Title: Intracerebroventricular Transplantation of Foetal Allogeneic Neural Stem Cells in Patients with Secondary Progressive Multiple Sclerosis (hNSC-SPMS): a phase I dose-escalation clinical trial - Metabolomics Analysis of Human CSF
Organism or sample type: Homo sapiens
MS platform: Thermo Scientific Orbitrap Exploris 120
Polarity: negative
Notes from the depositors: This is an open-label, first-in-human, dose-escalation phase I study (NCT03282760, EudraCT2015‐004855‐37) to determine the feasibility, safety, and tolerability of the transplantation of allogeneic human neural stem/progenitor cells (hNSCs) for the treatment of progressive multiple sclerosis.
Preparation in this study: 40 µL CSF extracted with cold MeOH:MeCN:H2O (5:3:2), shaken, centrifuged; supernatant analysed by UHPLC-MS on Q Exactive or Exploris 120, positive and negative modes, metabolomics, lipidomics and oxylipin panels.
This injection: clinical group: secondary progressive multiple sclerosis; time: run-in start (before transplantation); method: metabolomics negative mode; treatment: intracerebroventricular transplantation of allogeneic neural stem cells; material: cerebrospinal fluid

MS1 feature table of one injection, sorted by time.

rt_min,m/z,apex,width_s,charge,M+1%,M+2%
2.08,112.988,1.1e5,2,-,-,-
2.08,536.381,8.5e4,3,-,-,-
2.08,444.198,6.6e4,8,-,-,-
2.08,211.095,6.3e4,2,-,-,-
2.08,305.067,7.7e5,1,-,-,-
2.08,112.986,7.4e5,2,-,-,-
2.08,341.044,4.6e5,1,-,-,-
2.08,189.092,4.4e5,2,-,-,-
2.08,379.050,3.1e5,2,1,40,-
2.08,473.403,2.9e5,2,-,-,-
2.08,247.843,2.7e5,6,-,-,-
2.08,381.195,1.5e5,1,-,-,-
2.08,503.163,1.2e5,4,-,-,-
2.08,283.192,1.2e5,2,-,-,-
2.08,301.048,1.2e5,2,-,-,-
2.08,138.860,1.1e5,6,-,-,-
2.08,718.361,9.8e4,2,-,-,-
2.08,405.267,9.4e4,6,-,-,-
2.08,325.166,9.2e4,2,-,-,-
2.08,121.944,8.3e4,5,-,-,-
2.08,319.052,7.9e4,2,-,-,-
2.08,176.884,7.3e4,3,-,-,-
2.08,256.846,7.2e4,3,-,-,-
2.08,104.954,7.0e4,5,-,-,-
2.08,397.254,6.7e4,2,-,-,-
2.08,339.181,6.4e4,2,-,-,-
2.09,255.055,1.3e6,1,1,6,-
2.09,361.063,1.0e6,1,1,23,16
2.09,213.150,8.2e5,2,1,14,-
2.09,271.192,6.2e5,1,1,12,-
2.09,377.290,3.0e5,6,-,-,-
2.09,293.176,2.2e5,2,-,-,-
2.09,301.060,2.2e5,1,-,-,-
2.09,302.005,1.4e5,1,-,-,-
2.09,447.169,9.4e4,6,-,-,-
2.09,497.167,8.2e4,3,-,-,-
2.09,242.176,7.6e4,2,-,-,-
2.09,185.155,6.3e4,2,-,-,-
2.09,301.006,6.3e5,1,-,-,-
2.09,117.929,4.5e5,16,-,-,-
2.09,375.079,3.3e5,1,-,-,-
2.09,156.912,2.9e5,6,-,-,-
2.09,366.168,2.4e5,7,-,-,-
2.09,419.283,1.6e5,4,-,-,-
2.09,872.695,1.2e5,6,1,62,-
2.09,347.094,1.2e5,6,-,-,-
2.09,471.263,1.1e5,6,-,-,-
2.09,158.939,1.1e5,4,-,-,-
2.09,241.217,1.1e5,11,-,-,-
2.09,251.165,9.4e4,1,-,-,-
2.09,363.185,7.0e4,3,-,-,-
2.10,357.228,3.3e5,2,-,-,-
2.10,846.623,3.0e5,6,-,-,-
2.10,367.161,2.3e5,8,-,-,-
2.10,205.087,2.0e5,2,-,-,-
2.10,253.217,1.9e5,7,-,-,-
2.10,155.108,1.6e5,2,-,-,-
2.10,820.607,1.4e5,5,-,-,-
2.10,893.156,1.4e5,3,-,-,-
2.10,171.832,1.1e5,2,-,-,-
2.10,287.223,1.1e5,2,-,-,-
2.10,68.996,1.0e5,8,-,-,-
2.10,451.292,1.0e5,3,-,-,-
2.10,368.219,8.8e4,7,-,-,-
2.10,511.359,8.4e4,4,-,-,-
2.10,745.138,8.3e4,8,-,-,-
2.10,421.299,7.0e4,4,-,-,-
2.10,474.406,6.8e4,2,-,-,-
2.10,147.019,6.5e4,6,-,-,-
2.10,365.265,1.3e6,6,1,20,42
2.10,366.222,8.3e5,7,-,-,-
2.10,417.341,5.5e5,4,1,22,-
2.10,519.391,4.3e5,4,-,-,-
2.10,403.289,4.1e5,6,-,-,-
2.10,917.479,3.2e5,1,2,95,-
2.10,352.206,3.2e5,7,-,-,-
2.10,673.097,2.9e5,3,1,56,-
2.10,597.099,2.8e5,2,1,39,-
2.10,357.123,2.6e5,8,-,-,-
2.10,377.299,2.5e5,5,-,-,-
2.10,444.245,2.3e5,4,-,-,-
2.10,509.362,2.1e5,3,-,-,-
2.10,743.139,1.7e5,5,-,-,-
2.10,426.188,1.5e5,4,-,-,-
2.10,147.959,1.4e5,4,-,-,-
2.10,408.269,1.4e5,4,-,-,-
2.10,894.156,1.4e5,2,1,72,-
2.10,281.249,1.3e5,4,-,-,-
2.10,248.080,1.3e5,5,-,-,-
2.10,403.325,1.2e5,4,-,-,-
2.10,359.262,1.2e5,4,-,-,-
2.10,371.094,1.0e5,3,-,-,-
2.10,593.373,9.6e4,2,-,-,-
2.10,509.261,9.4e4,4,-,-,-
2.10,342.177,9.1e4,5,-,-,-
2.10,669.175,8.1e4,1,-,-,-
2.10,389.292,1.1e6,11,-,-,-
2.10,157.123,6.1e5,1,-,-,-
2.10,446.170,5.0e5,4,-,-,-
2.10,421.148,4.8e5,5,-,-,-
2.10,367.029,4.0e5,1,-,-,-
2.10,306.197,3.6e5,5,-,-,-
2.10,311.117,2.6e5,9,-,-,-
2.10,177.092,2.4e5,2,-,-,-
2.10,449.295,2.2e5,2,-,-,-
2.10,454.274,1.9e5,5,-,-,-
2.10,420.153,1.5e5,7,-,-,-
2.10,112.923,9.5e4,6,-,-,-
2.10,135.895,9.4e4,2,-,-,-
2.10,161.914,8.2e4,2,-,-,-
2.11,321.207,8.6e5,1,-,-,-
2.11,119.947,2.0e5,6,-,-,-
2.12,379.216,1.3e6,2,-,-,-
2.12,244.053,1.1e6,2,-,-,-
2.12,134.866,1.0e6,2,-,-,-
2.12,387.097,8.7e5,2,-,-,-
2.12,276.036,8.6e5,2,-,-,-
2.12,127.001,7.8e5,5,-,-,-
2.12,93.001,6.6e5,1,-,-,-
2.12,78.919,6.2e5,25,-,-,-
2.12,300.982,1.2e6,1,-,-,-
2.12,242.038,8.7e5,1,-,-,-
2.12,546.266,6.1e5,2,-,-,-
2.13,461.116,1.0e6,27,-,-,-
2.13,371.138,1.0e6,5,-,-,-
2.13,545.264,9.6e5,2,-,-,-
2.13,383.157,5.4e5,2,-,-,-
2.13,136.863,5.3e5,5,-,-,-
2.13,361.063,1.2e6,2,-,-,-
2.13,287.062,1.0e6,2,-,-,-
2.13,672.100,8.2e5,4,1,51,-
2.13,469.283,5.6e5,3,-,-,-
2.14,473.218,5.5e5,1,-,-,-
2.14,335.117,2.6e5,2,-,-,-
2.14,392.317,2.4e5,4,-,-,-
2.14,685.152,2.4e5,3,-,-,-
2.14,671.100,1.2e6,5,-,-,-
2.14,263.060,1.0e6,1,-,-,-
2.14,283.264,9.7e5,19,-,-,-
2.14,101.024,2.5e5,2,-,-,-
2.14,465.075,2.4e5,2,-,-,-
2.14,593.122,2.1e5,7,-,-,-
2.14,426.359,1.8e5,3,-,-,-
2.14,229.181,1.8e5,1,-,-,-
2.14,819.595,9.7e4,1,-,-,-
2.15,530.049,9.5e5,1,-,-,-
2.15,411.170,5.1e5,8,-,-,-
2.15,203.108,3.0e5,1,-,-,-
2.15,357.247,2.4e5,3,-,-,-
2.15,147.947,2.0e5,1,-,-,-
2.15,313.202,4.0e5,2,-,-,-
2.15,329.288,3.8e5,5,-,-,-
2.15,501.051,3.4e5,1,-,-,-
2.15,136.863,3.1e5,3,-,-,-
2.15,743.139,2.5e5,7,-,-,-
2.15,361.278,2.4e5,2,-,-,-
2.15,744.139,2.2e5,3,-,-,-
2.15,466.310,1.6e5,6,-,-,-
2.15,499.419,1.5e5,1,-,-,-
2.15,158.911,1.4e5,1,-,-,-
2.15,157.087,1.2e5,1,-,-,-
2.16,371.244,1.2e6,1,1,23,-
2.16,411.001,3.8e5,2,-,-,-
2.16,871.691,3.2e5,4,1,46,-
2.16,745.118,2.9e5,4,-,-,-
2.16,820.608,2.7e5,2,-,-,-
2.16,421.030,2.1e5,2,-,-,-
2.16,417.268,1.9e5,2,-,-,-
2.16,438.020,1.5e5,2,-,-,-
2.16,311.063,1.4e5,2,-,-,-
2.16,467.232,5.1e5,3,-,-,-
2.16,462.116,3.7e5,3,-,-,-
2.16,412.998,2.0e5,2,-,-,-
2.16,528.070,1.7e5,3,-,-,-
2.17,277.033,6.9e5,1,-,-,-
2.17,168.020,5.7e5,1,-,-,-
2.17,409.190,5.2e5,1,-,-,-
2.17,495.300,4.2e5,1,-,-,-
2.17,367.161,4.0e5,4,-,-,-
2.17,301.006,3.3e5,1,-,-,-
2.17,521.137,3.2e5,6,-,-,-
2.17,225.796,3.0e5,4,-,-,-
2.17,522.138,2.2e5,1,-,-,-
2.17,455.214,2.2e5,1,-,-,-
2.17,463.113,1.6e5,7,-,-,-
2.17,539.326,1.2e5,4,-,-,-
2.17,457.210,1.0e5,3,-,-,-
2.17,445.200,6.3e5,1,-,-,-
2.17,289.059,2.5e5,1,-,-,-
2.17,746.119,2.3e5,4,-,-,-
2.17,427.182,2.2e5,4,-,-,-
2.17,174.887,1.2e5,2,-,-,-
2.18,562.997,6.2e5,1,-,-,-
2.18,443.196,5.8e5,5,-,-,-
2.18,207.139,4.1e5,2,-,-,-
2.18,426.187,3.6e5,5,-,-,-
2.18,391.289,2.5e5,7,-,-,-
2.18,149.061,2.3e5,3,-,-,-
2.18,372.139,1.5e5,3,-,-,-
2.18,147.959,1.3e5,3,-,-,-
